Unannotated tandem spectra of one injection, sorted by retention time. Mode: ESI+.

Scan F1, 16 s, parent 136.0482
(134.1158,2%), (121.0664,3%), (121.0392,55%), (121.0184,2%), (119.0350,3%)
(110.0603,3%), (105.0437,3%), (103.0532,5%), (102.0912,3%), (97.0413,4%)
(95.0595,9%), (94.0649,15%), (93.0446,100%), (92.0499,4%), (91.0539,4%)
(79.0400,2%), (68.0516,2%), (66.0350,6%)

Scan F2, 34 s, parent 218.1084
(218.1092,100%), (202.1434,28%), (195.0200,23%), (189.0121,25%), (174.9866,29%)
(156.1392,24%), (149.0692,34%), (132.1038,35%), (131.0016,30%), (130.0657,26%)
(128.9858,24%), (115.0072,42%), (112.9909,47%), (108.0471,33%), (95.0618,67%)
(86.0979,56%), (84.9591,61%), (82.0657,28%)

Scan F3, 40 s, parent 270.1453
(251.0172,11%), (241.0862,6%), (227.0256,5%), (219.0533,13%), (215.0265,6%)
(205.0431,5%), (203.0209,8%), (201.0434,12%), (185.0124,6%), (174.9859,14%)
(171.0356,8%), (167.0029,6%), (163.1250,5%), (159.0341,6%), (157.0846,6%)
(148.0729,5%), (114.0658,100%), (109.0742,5%)

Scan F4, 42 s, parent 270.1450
(251.0173,9%), (228.9969,6%), (227.0203,10%), (219.0523,11%), (210.9824,7%)
(207.0550,8%), (203.0287,9%), (201.0423,13%), (191.0572,7%), (189.0429,9%)
(185.0137,7%), (183.0346,12%), (174.9867,13%), (151.0352,7%), (148.0781,6%)
(115.0673,7%), (114.0662,100%), (84.9594,6%)

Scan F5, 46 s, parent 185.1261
(174.9843,29%), (156.9744,17%), (151.0403,8%), (146.0606,31%), (144.0813,11%)
(143.0728,43%), (142.0651,12%), (138.9629,11%), (133.9821,9%), (126.0917,100%)
(125.0603,7%), (118.0656,65%), (115.0553,14%), (115.0074,9%), (113.9638,8%)
(98.0600,46%), (91.0535,25%), (84.9603,9%)

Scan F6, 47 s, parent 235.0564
(216.9433,100%), (215.0888,25%), (215.0228,28%), (207.0522,34%), (205.0400,38%)
(198.9309,48%), (179.0048,23%), (178.0898,26%), (171.0346,28%), (169.0179,24%)
(167.0666,29%), (164.0710,56%), (153.0222,32%), (124.9922,24%), (121.0641,29%)
(118.0649,26%), (114.0542,22%), (85.0305,25%)

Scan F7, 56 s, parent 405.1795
(359.1741,2%), (341.1658,5%), (264.0846,3%), (263.0809,34%), (247.0786,2%)
(246.0732,10%), (245.0692,100%), (235.0857,26%), (227.0582,13%), (218.0780,8%)
(217.0749,93%), (200.0675,4%), (199.0642,66%), (188.0698,4%), (181.0543,12%)
(151.0406,3%), (143.1074,4%), (127.0070,2%)

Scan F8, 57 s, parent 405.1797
(359.1759,3%), (341.1641,5%), (323.1505,2%), (264.0814,2%), (263.0800,27%)
(246.0722,7%), (245.0699,86%), (235.0846,23%), (227.0586,11%), (218.0762,9%)
(217.0749,100%), (200.0679,5%), (199.0640,48%), (188.0699,5%), (181.0545,12%)
(173.0484,2%), (143.1071,3%), (129.0220,2%)

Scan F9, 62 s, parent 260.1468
(252.9629,14%), (236.9492,11%), (234.9525,52%), (217.0739,59%), (199.0648,47%)
(198.9301,11%), (181.0538,18%), (180.0901,35%), (171.0863,100%), (162.0818,21%)
(159.0316,10%), (155.0387,11%), (144.0621,12%), (143.1073,12%), (127.0514,11%)
(125.0957,15%), (118.0468,25%), (84.0447,11%)

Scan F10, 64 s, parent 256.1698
(252.9584,34%), (238.1545,11%), (236.9497,12%), (235.9505,19%), (234.9516,100%)
(218.9354,8%), (217.0751,12%), (216.9406,19%), (205.0409,11%), (198.9293,20%)
(192.1146,25%), (187.0292,15%), (164.1183,47%), (161.0498,12%), (133.0861,9%)
(118.0472,9%), (97.0642,32%), (89.0605,14%)

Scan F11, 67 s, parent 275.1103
(275.1089,14%), (259.1180,7%), (254.9601,2%), (253.9611,2%), (252.9609,24%)
(236.9481,4%), (235.9519,10%), (234.9521,100%), (230.9291,2%), (217.9387,2%)
(217.1026,3%), (217.0711,3%), (216.9415,27%), (198.9300,15%), (174.9885,3%)
(170.9625,3%), (159.0329,3%), (152.9525,2%)

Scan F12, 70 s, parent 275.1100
(275.1075,11%), (259.1160,4%), (253.9626,2%), (252.9627,18%), (236.9516,6%)
(235.9505,8%), (234.9512,100%), (217.9410,2%), (217.1022,2%), (217.0741,3%)
(216.9415,16%), (203.0573,3%), (198.9315,11%), (183.0296,2%), (159.0330,3%)
(145.0156,2%), (139.0382,2%), (84.9601,2%)

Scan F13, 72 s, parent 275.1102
(275.1105,10%), (259.1119,3%), (253.9617,4%), (252.9615,22%), (236.9516,3%)
(235.9525,9%), (234.9518,100%), (230.9318,2%), (219.0545,2%), (217.9403,3%)
(216.9412,20%), (198.9309,15%), (185.0476,2%), (174.9851,4%), (159.0300,3%)
(158.9262,2%), (149.0208,3%), (134.9406,2%)

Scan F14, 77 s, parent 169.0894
(156.9778,5%), (154.0268,5%), (152.9508,8%), (141.0548,7%), (140.9803,5%)
(137.0598,5%), (126.0300,9%), (111.0085,22%), (105.0692,7%), (104.9614,5%)
(102.9710,20%), (88.9525,8%), (84.9601,100%)

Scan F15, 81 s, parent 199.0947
(194.9915,32%), (192.9814,13%), (185.0240,8%), (176.9813,73%), (175.9773,9%)
(174.9834,100%), (170.9625,10%), (160.0295,22%), (158.9704,28%), (156.9727,57%)
(142.0179,31%), (140.9594,11%), (138.9640,36%), (137.0609,9%), (125.0005,12%)
(124.0081,22%), (120.9516,13%), (106.9909,12%)

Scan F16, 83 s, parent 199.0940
(194.9918,23%), (178.0381,8%), (176.9804,92%), (174.9828,100%), (160.0283,22%)
(158.9711,26%), (158.0130,9%), (156.9740,42%), (142.0181,36%), (140.9597,22%)
(140.0011,14%), (138.9640,17%), (137.0620,9%), (125.0040,11%), (124.0063,23%)
(106.9915,9%), (105.0337,12%), (84.9598,10%)

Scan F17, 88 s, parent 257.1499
(252.9618,19%), (248.9399,14%), (236.9495,21%), (235.9510,16%), (234.9524,100%)
(230.9310,12%), (228.0518,16%), (216.9418,17%), (215.0597,10%), (210.0442,30%)
(198.9305,15%), (192.0345,19%), (174.0213,11%), (142.0186,9%), (130.0499,42%)
(114.0647,14%), (105.0345,15%), (84.0446,29%)

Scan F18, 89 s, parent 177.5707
(174.9865,17%), (170.9661,4%), (160.0282,27%), (158.9713,9%), (158.0129,6%)
(156.9740,8%), (142.0175,28%), (140.9625,6%), (139.9996,7%), (138.9643,5%)
(134.9438,4%), (124.0056,13%), (121.9887,4%), (105.0349,100%), (97.9909,9%)
(95.0497,21%), (91.0542,8%), (77.0387,17%)

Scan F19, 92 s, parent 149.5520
(145.0199,6%), (143.0376,51%), (125.0283,7%), (122.0357,5%), (115.0053,6%)
(113.9849,6%), (109.0539,9%), (106.0378,10%), (105.0684,5%), (105.0343,100%)
(98.9765,9%), (95.0486,14%), (77.0390,14%), (69.9952,6%), (56.9672,8%)

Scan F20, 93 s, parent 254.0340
(236.9497,7%), (235.9529,9%), (234.9524,100%), (227.0248,5%), (221.0421,5%)
(216.9411,18%), (198.9319,13%), (174.9856,6%), (160.0293,6%), (139.0393,15%)
(136.0787,5%), (130.0503,12%), (123.0460,5%), (114.0670,5%), (111.0807,5%)
(110.9732,5%), (105.0332,7%), (84.0449,6%)

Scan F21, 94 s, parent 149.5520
(143.0391,26%), (134.0947,7%), (127.0029,6%), (125.0277,5%), (113.9856,7%)
(109.0508,16%), (105.0340,100%), (105.0014,6%), (95.0494,25%), (83.9765,6%)
(79.0547,7%), (77.0371,15%)

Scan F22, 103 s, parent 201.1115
(194.9881,28%), (184.9691,14%), (177.9796,9%), (176.9803,100%), (175.9734,9%)
(174.9841,34%), (170.9626,13%), (160.0277,9%), (158.9700,62%), (156.9738,28%)
(155.0403,9%), (152.9529,12%), (145.0234,8%), (140.9592,14%), (138.9661,8%)
(125.0027,11%), (91.0545,24%), (79.0547,10%)

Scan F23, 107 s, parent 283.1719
(277.0852,30%), (265.1416,65%), (259.0734,38%), (257.0720,31%), (239.0586,38%)
(236.0625,26%), (235.0487,45%), (234.9512,28%), (221.0468,42%), (217.0360,75%)
(215.0610,34%), (203.0347,37%), (199.0297,43%), (197.0489,24%), (160.0283,51%)
(142.0173,32%), (114.0657,60%), (91.0543,100%)

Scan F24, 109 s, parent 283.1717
(281.1381,27%), (277.0828,51%), (265.1436,43%), (259.0761,35%), (244.9357,25%)
(239.0600,34%), (235.0476,48%), (221.0446,59%), (217.0375,78%), (215.0584,28%)
(203.0327,31%), (199.0279,47%), (181.0166,24%), (160.0291,38%), (142.0174,64%)
(130.0519,26%), (114.0667,76%), (91.0540,100%)

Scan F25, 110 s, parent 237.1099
(234.9512,100%), (221.0462,6%), (218.9376,6%), (217.0379,10%), (216.9388,23%)
(203.0332,10%), (199.0267,8%), (198.9300,16%), (169.0511,9%), (160.0260,15%)
(142.0177,19%), (141.0539,7%), (124.0070,10%), (122.0974,19%), (114.0667,7%)
(107.0746,7%), (91.0551,14%), (84.9630,8%)

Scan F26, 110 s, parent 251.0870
(249.1074,3%), (243.0201,4%), (235.9510,6%), (234.9512,100%), (216.9420,24%)
(215.0601,7%), (203.0364,3%), (198.9314,17%), (174.9839,5%), (169.0533,3%)
(160.0278,7%), (151.0411,4%), (142.0197,6%), (141.0542,2%), (137.0577,3%)
(92.0596,3%), (91.0540,9%), (84.9592,3%)

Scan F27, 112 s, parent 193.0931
(185.0228,6%), (176.0226,7%), (160.0280,18%), (159.0416,4%), (158.0119,10%)
(157.0284,3%), (142.0182,33%), (140.0013,12%), (138.0403,3%), (135.0438,8%)
(134.0126,3%), (124.0069,24%), (121.9912,4%), (107.0488,6%), (97.9922,3%)
(92.0583,7%), (91.0543,100%), (69.0705,3%)

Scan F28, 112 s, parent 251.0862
(249.1094,3%), (243.0158,3%), (235.9520,6%), (234.9522,100%), (234.0784,3%)
(216.9407,14%), (215.0621,3%), (200.9467,3%), (199.0239,3%), (198.9301,13%)
(174.9857,4%), (169.0415,3%), (160.0296,5%), (156.9730,3%), (137.0600,3%)
(130.0511,3%), (91.0545,7%), (84.9578,3%)

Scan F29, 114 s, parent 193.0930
(185.0237,8%), (178.0372,5%), (176.0235,8%), (167.0131,5%), (160.0295,31%)
(158.0130,11%), (147.0440,4%), (142.0173,40%), (140.0026,11%), (135.0448,11%)
(134.0981,4%), (124.0065,19%), (116.0027,4%), (107.0487,5%), (97.9925,7%)
(96.0122,4%), (92.0587,6%), (91.0546,100%)

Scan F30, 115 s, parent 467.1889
(467.1886,100%), (449.1772,3%), (446.8586,4%), (368.8877,3%), (349.1322,3%)
(315.0025,3%), (309.0822,10%), (307.1055,4%), (281.0724,4%), (278.0824,4%)
(277.0890,11%), (269.1351,4%), (267.1228,7%), (265.0964,7%), (260.0784,4%)
(259.0758,5%), (223.0939,5%), (181.0502,3%)

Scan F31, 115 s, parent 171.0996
(160.0290,18%), (158.0129,11%), (142.0184,25%), (141.0542,38%), (140.0002,6%)
(127.0370,5%), (126.0302,23%), (124.0079,24%), (112.0100,6%), (111.0078,93%)
(109.0297,5%), (97.0075,7%), (96.0164,5%), (93.0687,7%), (92.0558,7%)
(91.0544,100%), (84.9606,16%), (68.9979,13%)

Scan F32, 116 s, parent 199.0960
(194.9920,32%), (192.9807,7%), (176.9807,91%), (175.9820,9%), (174.9830,100%)
(158.9709,36%), (156.9718,37%), (151.0397,7%), (145.0226,7%), (142.0162,10%)
(140.9610,25%), (138.9644,15%), (120.9531,19%), (116.9746,8%), (106.9913,11%)
(95.0848,8%), (95.0502,6%), (91.0545,19%)

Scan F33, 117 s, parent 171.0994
(167.0174,8%), (160.0281,24%), (158.0128,9%), (142.9864,6%), (142.0594,6%)
(142.0188,20%), (141.0554,29%), (140.0022,13%), (133.9838,8%), (126.0321,27%)
(124.0083,21%), (121.9912,7%), (112.0100,12%), (111.0075,90%), (97.0259,7%)
(91.0542,100%), (84.9593,15%), (68.9967,9%)

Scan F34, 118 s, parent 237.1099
(237.1077,5%), (234.9514,100%), (217.0397,11%), (216.9410,32%), (199.0271,13%)
(198.9299,18%), (181.0174,8%), (174.9834,8%), (160.0277,16%), (153.0549,6%)
(151.0394,7%), (142.0184,15%), (124.0032,5%), (122.0963,20%), (114.0663,14%)
(107.0740,6%), (91.0545,15%), (84.9589,7%)

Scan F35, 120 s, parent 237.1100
(234.9522,100%), (217.9424,7%), (217.0395,12%), (216.9409,35%), (200.9276,7%)
(199.9305,6%), (199.0295,11%), (198.9321,25%), (181.0152,9%), (174.9870,9%)
(160.0279,9%), (157.0180,6%), (145.0182,5%), (142.0179,7%), (122.0957,32%)
(114.0674,11%), (91.0534,8%), (84.9604,6%)

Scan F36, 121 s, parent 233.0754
(221.0690,26%), (217.0444,21%), (216.9405,99%), (212.9184,25%), (203.0563,32%)
(203.0338,21%), (198.9311,100%), (185.0491,34%), (183.0670,21%), (169.0503,31%)
(168.0421,39%), (160.0292,23%), (153.0206,41%), (122.0966,65%), (110.9759,36%)
(107.0732,28%), (91.0542,31%), (84.9607,23%)

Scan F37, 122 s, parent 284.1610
(284.1582,7%), (269.9185,3%), (267.1661,3%), (266.1546,2%), (265.1488,3%)
(249.1606,7%), (237.1585,3%), (235.0512,7%), (234.9505,3%), (219.1520,3%)
(217.0382,11%), (215.0597,3%), (199.0267,9%), (181.0144,4%), (115.0682,5%)
(114.0661,100%), (91.0552,2%), (89.0607,2%)

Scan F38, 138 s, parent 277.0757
(253.9643,4%), (252.9614,24%), (236.9520,8%), (235.9537,11%), (234.9523,100%)
(216.9422,19%), (198.9302,13%), (185.0804,11%), (170.0556,4%), (169.0497,6%)
(167.0690,3%), (155.0358,3%), (154.0613,6%), (153.0556,8%), (149.0232,9%)
(110.9744,4%), (98.9741,9%), (84.9617,4%)

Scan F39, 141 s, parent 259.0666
(254.9532,9%), (252.9574,18%), (248.9403,9%), (236.9498,13%), (235.9510,16%)
(234.9517,100%), (230.9333,16%), (216.9427,24%), (198.9312,13%), (185.0818,11%)
(183.0653,8%), (181.0510,10%), (169.0503,11%), (167.0684,8%), (153.0564,15%)
(110.9757,10%), (98.9758,14%), (84.9607,8%)

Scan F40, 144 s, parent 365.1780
(365.1781,54%), (363.1626,24%), (348.1682,16%), (347.1676,100%), (324.2018,6%)
(303.1367,3%), (291.0371,4%), (273.0281,5%), (197.0540,4%), (185.0802,6%)
(168.0728,4%), (167.0715,22%), (154.0652,4%), (153.0549,4%), (152.0801,3%)
(151.0734,3%), (149.0231,4%), (123.0430,3%)

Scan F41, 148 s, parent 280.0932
(213.1139,20%), (205.0467,5%), (204.0440,55%), (186.0335,19%), (185.0807,5%)
(157.0155,4%), (156.0115,49%), (153.0546,7%), (125.0899,8%), (124.0868,100%)
(123.0780,4%), (122.0714,7%), (110.0597,5%), (109.0485,5%), (108.0443,58%)
(95.0607,6%), (93.0542,4%), (92.0497,36%)

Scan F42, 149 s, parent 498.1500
(403.0911,4%), (317.0844,6%), (301.0708,7%), (283.1508,4%), (259.0652,4%)
(251.1239,8%), (227.0916,10%), (209.0799,9%), (197.0796,6%), (194.0574,4%)
(186.0834,12%), (185.0810,100%), (170.0575,5%), (167.0703,5%), (154.0617,5%)
(153.0545,17%), (133.0480,5%), (115.0391,4%)

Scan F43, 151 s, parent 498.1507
(403.0920,6%), (317.0841,6%), (301.0697,4%), (283.1522,4%), (268.0714,5%)
(259.0657,4%), (251.1268,10%), (227.0925,9%), (209.0818,11%), (197.0814,8%)
(194.0571,4%), (186.0844,7%), (185.0811,100%), (170.0580,6%), (154.0616,6%)
(153.0553,19%), (133.0504,5%), (115.0374,4%)

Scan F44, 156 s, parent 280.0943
(213.1141,18%), (205.0461,4%), (204.0441,51%), (186.0336,20%), (157.0149,3%)
(156.0116,46%), (125.0898,8%), (125.0729,3%), (124.0870,100%), (123.0786,4%)
(122.0713,8%), (120.0558,3%), (110.0599,4%), (109.0474,5%), (108.0444,62%)
(95.0605,4%), (93.0542,4%), (92.0496,39%)

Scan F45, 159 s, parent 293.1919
(291.1262,6%), (241.0368,6%), (223.0295,7%), (203.1120,14%), (202.1072,100%)
(195.0293,6%), (193.1385,11%), (177.0224,6%), (145.0496,50%), (139.0383,6%)
(128.1069,9%), (124.1194,8%), (123.1170,50%), (103.0938,8%), (102.0917,75%)
(95.0857,7%), (84.0812,11%), (81.0700,19%)

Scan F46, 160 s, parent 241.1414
(241.1414,63%), (233.0673,16%), (225.0426,11%), (217.0755,31%), (215.0604,15%)
(199.0628,13%), (198.0541,7%), (197.0501,7%), (145.0487,8%), (127.0583,12%)
(126.0549,100%), (111.0324,12%), (105.0700,8%), (98.9764,9%), (95.0506,7%)
(93.0696,8%), (91.0554,9%), (84.0452,7%)

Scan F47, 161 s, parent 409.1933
(409.1965,100%), (407.1898,15%), (393.2004,3%), (392.1973,13%), (391.1937,81%)
(368.2282,5%), (347.1646,2%), (268.0806,2%), (261.0645,4%), (243.0544,3%)
(225.1185,2%), (225.0444,2%), (221.1362,3%), (220.1332,8%), (217.0753,3%)
(209.0828,2%), (124.0372,2%), (84.0824,2%)

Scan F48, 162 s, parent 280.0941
(265.1444,7%), (247.1446,7%), (213.1135,18%), (205.0464,5%), (204.0440,54%)
(186.0335,20%), (177.1391,9%), (157.0148,4%), (156.0117,51%), (125.0899,9%)
(124.0868,100%), (123.0790,5%), (122.0710,9%), (110.0603,6%), (109.0474,5%)
(108.0443,65%), (93.0537,5%), (92.0497,38%)

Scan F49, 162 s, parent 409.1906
(409.1882,100%), (407.1894,20%), (393.1978,2%), (392.1970,9%), (391.1941,60%)
(370.8850,2%), (347.1684,2%), (324.1223,1%), (323.1145,2%), (261.0635,2%)
(237.1105,1%), (233.0728,1%), (220.1317,3%), (203.0527,2%), (189.1268,1%)
(147.1143,1%), (124.0384,2%), (109.0281,2%)

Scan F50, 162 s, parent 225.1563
(225.1595,25%), (208.1512,9%), (207.1498,100%), (184.9694,9%), (181.0524,2%)
(179.1548,31%), (177.0227,5%), (176.9805,3%), (174.9854,11%), (158.9701,2%)
(156.9751,6%), (149.0972,3%), (123.0932,4%), (110.0819,3%), (109.0761,14%)
(98.9759,2%), (96.0683,19%), (95.0602,10%)

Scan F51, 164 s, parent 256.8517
(252.9553,9%), (236.9483,9%), (234.9514,44%), (228.1230,6%), (202.1073,50%)
(198.9317,11%), (159.0383,7%), (152.0312,22%), (145.0492,38%), (128.1068,9%)
(123.1169,39%), (102.0914,100%), (101.0234,6%), (99.0446,9%), (98.9764,11%)
(95.0841,9%), (84.0811,18%), (81.0698,27%)

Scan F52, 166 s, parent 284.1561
(284.1552,39%), (282.1829,4%), (282.1404,5%), (267.1665,4%), (266.1429,13%)
(265.1414,100%), (247.1399,6%), (233.0702,8%), (223.1443,5%), (215.0598,6%)
(177.1385,6%), (172.0632,5%), (170.0564,4%), (167.0708,14%), (163.0759,6%)
(149.0958,4%), (114.0660,12%), (107.0480,4%)

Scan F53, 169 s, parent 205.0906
(189.0442,32%), (184.9698,30%), (183.0762,27%), (181.0382,48%), (174.9846,44%)
(163.0277,100%), (161.0655,60%), (156.9733,15%), (148.0567,22%), (145.0172,67%)
(139.0520,39%), (138.9630,15%), (137.0107,15%), (126.0454,16%), (119.0014,41%)
(113.0365,17%), (100.9903,53%), (84.9600,17%)

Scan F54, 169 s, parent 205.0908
(189.0413,27%), (184.9716,15%), (183.0772,20%), (181.0378,61%), (174.9844,42%)
(163.0283,100%), (161.0644,58%), (161.0154,12%), (145.0175,50%), (143.0031,18%)
(139.0516,36%), (138.9647,15%), (137.0114,20%), (130.0646,13%), (126.0426,27%)
(119.0021,27%), (113.0347,13%), (100.9913,42%)

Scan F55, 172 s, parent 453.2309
(453.2307,100%), (451.2148,51%), (437.2211,4%), (436.2226,12%), (435.2196,63%)
(414.8656,2%), (391.1953,4%), (389.2186,3%), (283.1487,2%), (281.1383,2%)
(267.1604,3%), (259.0838,2%), (251.1263,4%), (241.0703,2%), (240.1322,2%)
(239.1266,13%), (225.1104,4%), (114.0668,3%)

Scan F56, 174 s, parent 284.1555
(284.1559,36%), (282.1401,5%), (282.0974,5%), (266.1468,14%), (265.1911,7%)
(265.1419,100%), (259.0851,7%), (247.0850,6%), (229.0760,5%), (221.1054,7%)
(215.0973,4%), (202.1076,5%), (195.0557,4%), (177.0455,8%), (154.1229,4%)
(137.0602,4%), (114.0661,21%), (98.9748,6%)

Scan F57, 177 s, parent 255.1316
(253.1420,13%), (249.0662,29%), (236.1396,16%), (234.9500,26%), (231.0545,100%)
(214.0510,11%), (213.0434,73%), (195.0991,19%), (195.0337,31%), (193.0382,26%)
(175.0278,15%), (166.1234,11%), (159.0338,12%), (157.0177,22%), (147.0761,15%)
(139.0070,11%), (130.0499,78%), (84.0450,29%)

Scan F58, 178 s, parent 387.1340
(387.1345,4%), (385.2217,2%), (267.0767,1%), (251.0685,1%), (250.0688,5%)
(249.0652,68%), (233.0563,2%), (232.0583,8%), (231.0546,100%), (214.0484,3%)
(213.0441,45%), (195.0342,11%), (193.0396,2%), (175.0284,2%), (171.0327,2%)
(157.0175,2%), (153.0228,1%)

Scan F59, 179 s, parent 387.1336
(387.1332,4%), (385.2221,2%), (267.0752,1%), (251.0663,1%), (250.0682,5%)
(249.0653,73%), (233.0584,2%), (232.0572,7%), (231.0545,100%), (214.0481,4%)
(213.0436,46%), (196.0375,1%), (195.0334,15%), (193.0399,3%), (175.0294,2%)
(171.0329,2%), (157.0186,2%), (139.0076,1%)

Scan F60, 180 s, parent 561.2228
(405.1436,3%), (389.1397,4%), (388.1369,17%), (387.1338,100%), (289.0612,1%)
(267.0739,1%), (251.0662,1%), (250.0692,6%), (249.0653,61%), (232.0583,3%)
(231.0545,46%), (213.0441,15%)

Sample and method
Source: Homo sapiens
MS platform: impact
Material: feces
Extract: methanol-water (1:1)
Method: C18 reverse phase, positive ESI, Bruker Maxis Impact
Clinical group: healthy
Title: SEED Grants - - Fecal
Keywords: GNPS, SEED Grants, Metabolomics, Fecal
